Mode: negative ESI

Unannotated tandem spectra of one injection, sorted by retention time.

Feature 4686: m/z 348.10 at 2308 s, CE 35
304.06 100
207.00 95
290.87 41
278.96 6
208.01 5
305.12 4
320.82 2
280.93 2
303.10 2
331.07 1

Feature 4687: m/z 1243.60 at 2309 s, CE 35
1197.52 100
1195.77 81
1224.47 53
1220.87 46
1200.87 38
1194.76 38
1222.19 37
1196.52 27
1165.53 20
1106.14 19

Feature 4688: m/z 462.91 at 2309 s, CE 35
404.69 100
405.76 16
220.84 5
218.79 5
394.91 4
160.88 3
416.06 3
415.25 3
162.93 2
320.84 2

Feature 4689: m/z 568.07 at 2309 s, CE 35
347.82 100
207.02 22
304.14 11
500.84 11
498.88 10
499.94 8
510.78 8
521.20 8
544.68 8
522.62 3

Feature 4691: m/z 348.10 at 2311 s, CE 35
206.95 100
304.02 97
290.89 40
278.89 8
305.09 7
208.08 4
280.95 3
291.84 1
302.90 1

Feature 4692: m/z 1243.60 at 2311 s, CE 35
1194.99 100
1197.19 75
1223.47 39
1175.89 24
1079.43 23
918.93 22
677.25 21
1035.63 20
1225.92 20
1193.37 20

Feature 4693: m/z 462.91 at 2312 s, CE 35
404.81 100
404.12 21
405.84 14
218.98 6
220.97 5
394.87 4
403.22 3
415.87 3
160.89 2
415.12 2

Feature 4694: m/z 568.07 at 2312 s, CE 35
347.81 100
207.02 15
304.15 13
498.59 10
521.42 7
500.78 7
348.84 7
549.02 6
522.83 4
508.83 4

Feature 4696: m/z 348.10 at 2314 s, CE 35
206.97 100
303.99 99
290.94 33
278.90 7
305.04 4
207.99 4
280.96 3
290.24 1

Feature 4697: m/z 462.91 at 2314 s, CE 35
404.74 100
403.97 19
405.76 16
394.79 5
220.97 4
218.87 4
402.84 2
416.00 2
160.91 2
393.91 2

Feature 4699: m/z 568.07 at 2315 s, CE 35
347.84 100
207.02 26
304.12 19
521.94 14
520.89 11
500.89 7
522.97 5
218.80 5
322.87 4
510.68 4

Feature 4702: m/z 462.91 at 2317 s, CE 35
404.80 100
404.03 19
405.90 19
220.90 7
218.83 7
403.05 4
395.02 3
415.95 3
160.96 3
416.87 3

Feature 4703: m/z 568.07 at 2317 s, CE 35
347.92 100
206.99 22
304.11 16
500.61 12
520.77 10
510.60 9
431.00 9
521.69 7
347.27 7
544.61 6

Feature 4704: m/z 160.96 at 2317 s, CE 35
161.02 100
124.89 67
142.86 16
117.89 9
126.83 8
85.13 7
114.81 7
131.07 7
73.02 7
116.96 5

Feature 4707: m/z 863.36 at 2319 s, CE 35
816.95 100
798.71 6
714.62 5
839.45 3
492.91 3
484.90 2
726.33 2
415.24 2
502.77 2
815.45 2

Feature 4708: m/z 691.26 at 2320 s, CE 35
335.07 100
630.94 39
632.04 12
645.34 10
336.16 9
317.01 9
659.05 9
659.94 8
672.95 8
273.14 6

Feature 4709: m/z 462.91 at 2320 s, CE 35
404.85 100
405.87 15
404.02 14
220.96 6
218.94 6
394.93 4
403.12 3
162.85 2
416.05 2
161.11 2

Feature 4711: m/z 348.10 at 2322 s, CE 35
207.00 100
303.94 98
290.78 37
305.00 5
278.86 5
207.98 3
280.98 3
291.89 1
320.90 1
300.68 1

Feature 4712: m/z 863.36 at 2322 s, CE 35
816.97 100
798.84 7
714.96 3
493.01 2
502.90 2
815.06 2
484.93 1
304.99 1

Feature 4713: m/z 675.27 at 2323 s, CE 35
643.12 100
599.15 32
644.17 30
600.27 15
629.19 2
641.22 2
538.94 2
656.27 1
557.26 1
469.22 1

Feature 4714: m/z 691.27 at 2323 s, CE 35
335.03 100
631.01 46
336.06 21
632.15 14
659.07 14
273.04 13
317.15 11
660.02 6
645.01 6
598.97 5

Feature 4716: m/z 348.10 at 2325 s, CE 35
206.98 100
303.98 99
290.94 42
278.83 8
305.09 6
208.06 4
280.93 3
320.95 1

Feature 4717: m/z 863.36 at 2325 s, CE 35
816.97 100
798.73 7
714.70 3
815.18 2
304.98 2
502.78 2
484.72 1
818.05 1
492.64 1
415.05 1

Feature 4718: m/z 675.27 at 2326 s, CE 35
643.10 100
644.14 37
599.18 34
600.25 16
641.20 1
469.10 1

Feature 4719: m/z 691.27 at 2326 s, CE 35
335.04 100
631.07 38
336.13 16
659.11 12
273.20 11
632.16 8
645.12 7
317.15 7
355.14 6
643.71 6

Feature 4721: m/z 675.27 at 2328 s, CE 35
643.14 100
599.21 35
644.11 33
600.30 12
629.04 1
641.20 1

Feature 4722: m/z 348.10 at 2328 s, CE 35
304.06 100
207.02 93
290.90 37
278.88 7
305.05 5
208.17 3
280.93 3
302.85 1
320.99 1

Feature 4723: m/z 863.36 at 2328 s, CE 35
816.99 100
798.83 7
815.83 6
817.76 3
502.82 3
714.55 2
492.86 2
641.34 2
843.21 2
304.97 2

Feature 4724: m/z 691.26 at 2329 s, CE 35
335.16 100
630.98 44
336.09 13
317.16 13
659.07 12
632.15 11
273.05 10
673.16 9
660.17 4
643.77 4

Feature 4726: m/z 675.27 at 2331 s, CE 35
643.13 100
599.15 35
644.11 35
600.13 13
469.12 1
629.16 1
641.12 1

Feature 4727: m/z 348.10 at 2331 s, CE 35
206.99 100
304.06 95
290.82 42
305.18 7
208.04 7
278.91 7
280.80 3
320.70 2

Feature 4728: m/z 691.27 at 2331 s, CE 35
335.08 100
631.06 43
336.12 17
659.02 16
317.15 10
632.02 10
273.15 8
644.93 6
660.15 6
657.27 6

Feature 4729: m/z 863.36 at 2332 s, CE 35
816.99 100
816.15 17
815.26 16
304.88 10
818.17 7
819.01 7
842.99 5
843.91 5
793.49 5
841.14 4

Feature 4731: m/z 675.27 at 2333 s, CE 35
643.10 100
599.18 36
644.19 35
600.24 14
468.97 1
629.50 1

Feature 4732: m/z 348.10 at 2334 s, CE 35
304.05 100
206.96 95
290.91 37
278.85 7
305.15 6
280.99 3
208.09 3
320.94 2

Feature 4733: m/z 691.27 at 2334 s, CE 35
335.04 100
631.07 34
659.13 14
317.10 12
632.13 10
335.99 10
273.15 10
657.14 9
673.01 8
644.99 8

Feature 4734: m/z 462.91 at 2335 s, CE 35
404.82 100
405.76 17
403.86 11
220.92 6
218.84 5
394.93 4
160.87 3
416.96 3
415.98 3
298.97 3

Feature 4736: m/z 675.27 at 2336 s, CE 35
643.12 100
644.17 39
599.15 38
600.19 12
469.00 4
629.25 2
628.10 1
557.20 1

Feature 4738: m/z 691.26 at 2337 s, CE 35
335.05 100
630.99 37
632.06 12
317.14 12
273.08 11
657.25 10
336.11 10
658.42 7
659.19 7
646.12 5

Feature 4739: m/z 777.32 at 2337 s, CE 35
733.17 100
734.20 24
729.07 3
730.29 3
731.25 2
758.19 2
571.19 2
641.17 1
708.46 1
691.33 1

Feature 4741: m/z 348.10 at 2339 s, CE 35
304.04 100
206.96 96
290.84 40
278.98 9
305.14 6
208.01 4
280.84 4
320.90 2
303.05 1
283.06 1

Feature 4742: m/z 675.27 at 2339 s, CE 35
643.11 100
644.11 40
599.21 30
600.29 17
469.03 9
629.15 4
630.34 3
598.54 3
628.06 2
631.65 2

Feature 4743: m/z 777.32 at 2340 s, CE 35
733.19 100
734.26 25
729.15 2
730.23 2
731.52 1

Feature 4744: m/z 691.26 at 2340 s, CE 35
335.04 100
630.97 34
336.13 18
657.20 18
644.90 12
659.10 11
632.12 10
273.15 10
658.12 9
622.03 9

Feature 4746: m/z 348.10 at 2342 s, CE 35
303.99 100
206.99 98
290.86 42
305.06 7
278.94 7
208.11 4
280.99 3

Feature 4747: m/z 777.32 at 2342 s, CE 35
733.17 100
734.24 24
729.21 2
731.18 2

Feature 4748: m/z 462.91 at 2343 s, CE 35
404.78 100
403.90 19
405.86 18
218.95 8
221.03 6
394.44 4
220.42 3
415.95 3
417.03 3
372.01 2

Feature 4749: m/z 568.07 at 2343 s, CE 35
347.81 100
521.18 23
207.15 17
304.12 10
522.08 7
500.62 6
498.80 4
508.43 4
549.63 4
524.85 4

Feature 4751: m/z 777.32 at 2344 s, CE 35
733.18 100
734.16 23
730.56 1

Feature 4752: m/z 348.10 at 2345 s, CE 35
304.01 100
207.02 95
290.87 38
278.96 7
304.99 6
208.11 4
280.99 2
320.94 2
291.91 1

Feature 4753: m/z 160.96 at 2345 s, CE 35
160.96 100
124.86 57
130.93 12
70.71 6
132.77 4
127.07 4
80.97 4
87.01 3
72.98 2
130.12 2

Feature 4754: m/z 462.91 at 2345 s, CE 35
404.88 100
404.19 23
405.92 17
219.07 6
220.90 5
394.86 4
402.97 3
415.80 3
417.93 3
161.01 2

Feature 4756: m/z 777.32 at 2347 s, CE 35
733.20 100
734.15 21
730.15 1
731.02 1

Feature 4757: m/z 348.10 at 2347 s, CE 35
303.99 100
206.96 94
290.82 39
278.95 7
305.02 5
208.09 4
281.08 3
320.99 1

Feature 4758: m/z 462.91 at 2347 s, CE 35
404.81 100
405.82 17
403.85 16
218.97 5
220.89 5
394.75 5
160.96 3
415.91 2
416.96 2
402.82 2

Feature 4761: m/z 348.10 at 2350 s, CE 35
303.99 100
206.93 96
290.81 36
305.07 8
278.82 6
207.98 6
281.05 3

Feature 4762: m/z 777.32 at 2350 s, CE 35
733.13 100
734.15 26
729.60 2
571.27 1
730.68 1
691.32 1
708.50 1

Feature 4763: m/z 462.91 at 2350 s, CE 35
404.83 100
404.10 17
405.80 15
220.97 8
218.84 8
402.81 5
160.89 4
394.81 4
415.97 4
320.75 4

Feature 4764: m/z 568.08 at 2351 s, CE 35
347.84 100
304.17 19
207.08 19
520.96 18
500.77 14
499.79 8
521.97 7
498.57 6
322.96 6
524.98 6

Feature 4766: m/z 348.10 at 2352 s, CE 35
304.06 100
206.97 92
290.80 39
278.84 6
305.14 5
208.12 3
280.91 2

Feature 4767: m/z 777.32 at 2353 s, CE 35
733.19 100
734.28 24
571.17 4
730.53 3
731.49 3
729.41 3
708.25 2

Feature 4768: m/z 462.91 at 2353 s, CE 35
404.81 100
405.87 16
403.87 13
220.98 5
415.92 5
416.84 4
218.91 4
394.93 4
393.67 2
162.88 2

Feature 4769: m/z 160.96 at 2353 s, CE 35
160.95 100
124.79 77
131.08 8
133.08 7
131.89 4
127.13 4
99.87 2
58.78 2
70.90 2
88.92 2

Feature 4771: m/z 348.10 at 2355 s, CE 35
304.04 100
206.94 87
290.85 33
278.88 7
305.18 5
207.90 4
280.90 3
320.99 1

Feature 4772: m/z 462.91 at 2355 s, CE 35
404.79 100
405.90 16
403.98 11
218.81 7
220.91 5
394.96 5
403.17 4
415.62 4
416.91 3
286.92 2

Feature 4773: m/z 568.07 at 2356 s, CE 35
347.90 100
520.96 23
207.07 23
525.09 21
304.13 18
500.58 15
201.16 10
499.92 8
521.88 7
498.84 7

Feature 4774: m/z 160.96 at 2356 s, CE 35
160.95 100
125.04 64
85.04 21
131.01 11
88.94 11
117.07 10
130.13 7
125.97 6
92.83 6
98.89 4

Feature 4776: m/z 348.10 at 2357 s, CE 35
304.02 100
206.96 93
290.89 40
305.10 9
278.97 8
208.01 6
280.99 3
320.98 1
283.08 1

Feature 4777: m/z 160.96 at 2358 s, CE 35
160.92 100
124.90 32
142.89 9
117.54 4
58.97 2
91.05 2
114.76 2
132.85 1
126.00 1
134.37 1

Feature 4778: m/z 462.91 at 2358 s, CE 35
404.82 100
404.06 19
405.84 15
218.94 6
221.05 5
394.95 3
415.95 3
402.93 3
160.89 2
417.60 2

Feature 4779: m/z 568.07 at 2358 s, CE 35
347.83 100
521.08 29
525.21 29
207.08 20
201.16 18
304.02 12
500.66 11
323.08 8
432.68 6
498.77 6

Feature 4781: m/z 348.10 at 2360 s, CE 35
206.96 100
304.02 91
290.88 35
305.08 6
278.91 5
208.12 5
280.96 3
320.88 2
303.02 1

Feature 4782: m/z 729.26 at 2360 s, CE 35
407.09 100
659.20 33
660.29 18
245.08 16
408.16 13
709.98 10
697.13 9
668.03 8
380.08 5
682.68 5

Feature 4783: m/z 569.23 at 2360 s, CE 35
347.92 100
525.10 58
201.10 26
207.07 19
348.96 15
521.81 14
526.17 14
304.06 9
407.20 9
500.94 7

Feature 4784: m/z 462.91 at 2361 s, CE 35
404.82 100
404.06 19
405.91 16
415.64 6
218.98 6
220.92 6
394.87 4
402.84 3
160.99 2
416.91 2

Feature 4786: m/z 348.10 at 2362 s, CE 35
304.03 100
207.00 97
290.91 40
278.96 7
305.07 7
208.12 5
280.94 3
300.75 2
320.85 2

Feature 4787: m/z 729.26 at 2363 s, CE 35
407.08 100
659.29 41
245.02 21
660.35 18
408.10 16
697.08 10
710.04 10
681.61 6
661.29 6
710.94 6

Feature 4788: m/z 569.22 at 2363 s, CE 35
347.86 100
525.05 59
201.13 23
207.05 17
304.18 11
526.03 11
348.80 10
522.02 10
521.20 8
523.72 7

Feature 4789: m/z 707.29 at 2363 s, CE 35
675.16 100
689.05 60
673.15 56
676.12 43
550.11 40
674.11 24
657.20 23
690.04 16
551.20 12
658.17 11

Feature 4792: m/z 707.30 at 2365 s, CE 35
675.13 100
673.11 42
689.05 37
676.23 36
550.03 31
674.15 17
657.11 16
690.05 11
658.21 10
551.16 10

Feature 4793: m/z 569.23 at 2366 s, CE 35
347.90 100
525.03 36
201.12 18
304.09 18
207.02 16
348.98 13
526.16 11
500.76 11
521.81 6
245.05 5

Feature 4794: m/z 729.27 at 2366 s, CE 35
407.01 100
659.24 83
660.32 36
408.15 32
697.06 21
695.07 18
710.12 18
711.08 17
245.09 17
681.59 15

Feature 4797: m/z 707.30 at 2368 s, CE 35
675.19 100
673.16 53
689.02 42
676.20 38
550.04 34
674.39 23
657.13 19
690.12 15
551.21 12
658.23 11

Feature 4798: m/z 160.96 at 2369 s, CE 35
160.83 100
124.99 37
88.82 8
125.98 6
92.90 4
133.22 3
87.94 3
113.03 2
131.32 2
117.03 2

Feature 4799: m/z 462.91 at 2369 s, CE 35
404.87 100
404.07 13
405.82 13
218.88 5
415.84 5
220.97 4
394.87 3
403.29 3
393.97 2
417.99 2

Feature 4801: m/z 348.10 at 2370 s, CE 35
303.99 100
206.94 97
290.81 35
278.80 8
305.03 5
208.10 5
281.02 3
300.86 2
320.90 2

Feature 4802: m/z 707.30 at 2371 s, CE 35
675.16 100
689.03 40
676.17 39
673.15 34
550.09 29
657.11 15
690.15 14
674.17 14
551.05 12
643.19 9

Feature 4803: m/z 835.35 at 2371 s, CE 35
803.10 100
673.14 54
599.27 35
804.26 32
641.14 18
771.20 18
600.29 11
772.20 9
592.05 5
788.12 3

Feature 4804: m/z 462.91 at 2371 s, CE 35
404.79 100
403.69 13
405.82 12
220.98 6
218.89 5
415.94 4
394.83 3
160.98 3
282.84 2
416.82 2

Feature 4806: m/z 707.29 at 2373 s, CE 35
675.16 100
689.06 40
676.14 39
550.05 32
673.11 31
657.08 18
690.09 15
674.13 12
643.03 11
551.10 11

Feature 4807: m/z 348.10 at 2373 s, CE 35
304.06 100
206.99 96
290.82 39
305.05 7
278.83 7
208.09 5
280.92 2
300.85 1
320.90 1

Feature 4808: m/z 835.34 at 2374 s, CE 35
803.08 100
673.11 70
804.15 35
599.28 27
771.21 23
641.06 18
600.39 7
772.21 5
766.52 4
712.23 3

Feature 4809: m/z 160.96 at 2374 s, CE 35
160.94 100
124.84 76
131.00 7
93.03 5
88.85 4

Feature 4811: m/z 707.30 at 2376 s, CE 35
675.10 100
689.03 41
676.18 36
550.14 32
673.12 24
657.16 18
690.11 15
551.21 10
643.13 10
674.08 8

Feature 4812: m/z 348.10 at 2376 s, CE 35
304.04 100
206.96 94
290.87 39
278.96 6
305.08 6
207.95 4
280.87 3
320.93 1

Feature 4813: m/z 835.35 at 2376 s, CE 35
803.05 100
673.06 78
804.24 27
641.11 27
599.32 20
771.25 16
600.36 9
772.24 6
712.14 3
655.17 3

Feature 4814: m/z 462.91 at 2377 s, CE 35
404.87 100
405.92 18
404.01 14
221.02 7
218.84 4
395.02 4
415.84 4
283.19 4
402.78 3
160.89 3

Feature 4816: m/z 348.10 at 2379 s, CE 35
206.95 100
304.02 99
290.85 40
305.02 9
278.91 7
208.06 5
280.96 4
300.73 1
321.01 1
291.96 1

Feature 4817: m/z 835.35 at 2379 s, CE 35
673.07 100
803.06 88
599.30 29
641.11 26
804.22 23
600.33 9
771.22 9
772.21 4
683.15 3
787.84 3

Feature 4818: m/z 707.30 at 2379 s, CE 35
675.19 100
550.08 40
689.11 38
676.23 34
673.12 26
657.10 22
674.28 13
690.25 12
643.04 11
658.17 10
